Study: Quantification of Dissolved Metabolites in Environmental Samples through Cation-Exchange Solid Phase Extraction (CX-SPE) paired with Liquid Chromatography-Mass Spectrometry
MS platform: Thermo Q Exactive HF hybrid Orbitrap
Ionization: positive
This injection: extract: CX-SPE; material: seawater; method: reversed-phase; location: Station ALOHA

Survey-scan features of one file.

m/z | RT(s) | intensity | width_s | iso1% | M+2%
326.805 | 40 | 9.2e4 | 1 | - | -
267.928 | 40 | 9.0e4 | 1 | - | -
301.879 | 40 | 9.0e4 | 1 | - | -
211.960 | 40 | 8.8e4 | 3 | - | -
268.847 | 40 | 8.8e4 | 1 | - | -
98.919 | 40 | 8.3e4 | 2 | - | -
342.869 | 40 | 3.8e5 | 2 | - | -
274.881 | 40 | 3.8e5 | 2 | - | -
284.910 | 40 | 3.6e5 | 1 | - | -
437.102 | 40 | 3.6e5 | 1 | - | -
278.893 | 40 | 3.5e5 | 2 | - | -
277.098 | 40 | 3.2e5 | 4 | 16 | -
177.025 | 40 | 3.2e5 | 3 | - | -
420.885 | 40 | 3.1e5 | 1 | - | -
276.879 | 40 | 2.6e5 | 1 | - | -
493.064 | 40 | 2.6e5 | 1 | - | -
402.825 | 40 | 2.5e5 | 1 | - | -
178.009 | 40 | 2.3e5 | 2 | - | -
232.897 | 40 | 2.2e5 | 1 | - | -
334.837 | 40 | 2.2e5 | 2 | - | -
354.894 | 40 | 2.2e5 | 2 | - | -
400.828 | 40 | 2.1e5 | 1 | - | -
255.978 | 40 | 2.0e5 | 1 | - | -
148.935 | 40 | 2.0e5 | 2 | - | -
412.853 | 40 | 1.9e5 | 1 | - | -
392.796 | 40 | 1.8e5 | 1 | - | -
126.895 | 40 | 1.8e5 | 3 | - | -
285.989 | 40 | 1.7e5 | 1 | - | -
495.060 | 40 | 1.6e5 | 1 | - | -
290.867 | 40 | 1.6e5 | 2 | - | -
232.908 | 40 | 1.5e5 | 2 | - | -
210.906 | 40 | 1.5e5 | 2 | - | -
152.947 | 40 | 1.4e5 | 3 | - | -
199.991 | 40 | 1.4e5 | 2 | - | -
346.880 | 40 | 1.3e5 | 1 | - | -
292.929 | 40 | 1.2e5 | 1 | - | -
390.799 | 40 | 1.1e5 | 2 | - | -
275.960 | 40 | 1.1e5 | 1 | - | -
210.888 | 40 | 1.1e5 | 2 | - | -
470.812 | 40 | 1.1e5 | 1 | - | -
241.999 | 40 | 1.0e5 | 1 | - | -
224.942 | 40 | 8.6e4 | 2 | - | -
288.922 | 41 | 4.4e5 | 2 | 25 | -
294.939 | 41 | 4.4e5 | 1 | - | -
164.029 | 41 | 3.7e5 | 2 | - | -
393.120 | 41 | 3.7e5 | 3 | - | -
252.046 | 41 | 3.6e5 | 2 | - | -
134.019 | 41 | 3.6e5 | 1 | - | -
179.056 | 41 | 3.2e5 | 2 | - | -
140.068 | 41 | 2.5e5 | 2 | - | -
242.926 | 41 | 2.5e5 | 1 | - | -
513.121 | 41 | 2.2e5 | 1 | - | -
193.974 | 41 | 2.1e5 | 3 | - | -
191.040 | 41 | 2.0e5 | 2 | - | -
201.038 | 41 | 1.8e5 | 2 | - | -
124.898 | 41 | 1.8e5 | 2 | - | -
250.051 | 41 | 1.6e5 | 3 | - | -
503.092 | 41 | 1.5e5 | 1 | - | -
356.909 | 41 | 1.2e5 | 1 | - | -
178.059 | 41 | 1.2e5 | 3 | - | -
197.981 | 41 | 1.2e5 | 3 | - | -
205.068 | 41 | 1.1e5 | 2 | - | -
198.965 | 41 | 1.1e5 | 3 | - | -
319.940 | 41 | 9.3e4 | 1 | - | -
520.082 | 41 | 3.4e5 | 1 | - | -
192.024 | 41 | 2.4e5 | 2 | - | -
213.036 | 41 | 2.4e5 | 2 | - | -
223.960 | 41 | 2.2e5 | 3 | - | -
214.006 | 41 | 1.8e5 | 2 | - | -
222.976 | 41 | 9.9e4 | 3 | - | -
262.985 | 41 | 7.7e4 | 1 | - | -
157.170 | 41 | 4.3e5 | 2 | - | -
419.853 | 41 | 3.7e5 | 1 | - | -
258.989 | 41 | 2.9e5 | 2 | - | -
241.932 | 41 | 2.5e5 | 2 | - | -
268.943 | 41 | 2.5e5 | 2 | - | -
298.984 | 41 | 2.0e5 | 1 | - | -
152.092 | 41 | 1.7e5 | 3 | - | -
92.071 | 41 | 1.5e5 | 2 | - | -
277.002 | 41 | 1.2e5 | 1 | - | -
208.918 | 42 | 3.6e5 | 1 | - | -
461.120 | 42 | 3.6e5 | 2 | - | -
717.056 | 42 | 3.6e5 | 1 | - | -
441.860 | 42 | 3.4e5 | 1 | - | -
194.120 | 42 | 2.5e5 | 1 | - | -
343.966 | 42 | 2.4e5 | 1 | - | -
136.062 | 42 | 2.3e5 | 2 | - | -
163.133 | 42 | 2.2e5 | 40 | - | -
546.098 | 42 | 2.2e5 | 2 | - | -
155.043 | 42 | 1.9e5 | 3 | - | -
478.098 | 42 | 1.8e5 | 2 | - | -
175.119 | 42 | 1.6e5 | 1 | - | -
203.053 | 42 | 1.4e5 | 3 | - | -
563.075 | 42 | 1.3e5 | 1 | - | -
210.964 | 42 | 1.2e5 | 2 | - | -
375.139 | 42 | 1.1e5 | 3 | - | -
604.055 | 42 | 9.8e4 | 1 | - | -
141.047 | 42 | 8.8e4 | 8 | - | -
275.007 | 42 | 8.3e4 | 2 | - | -
152.046 | 42 | 4.2e5 | 2 | - | -
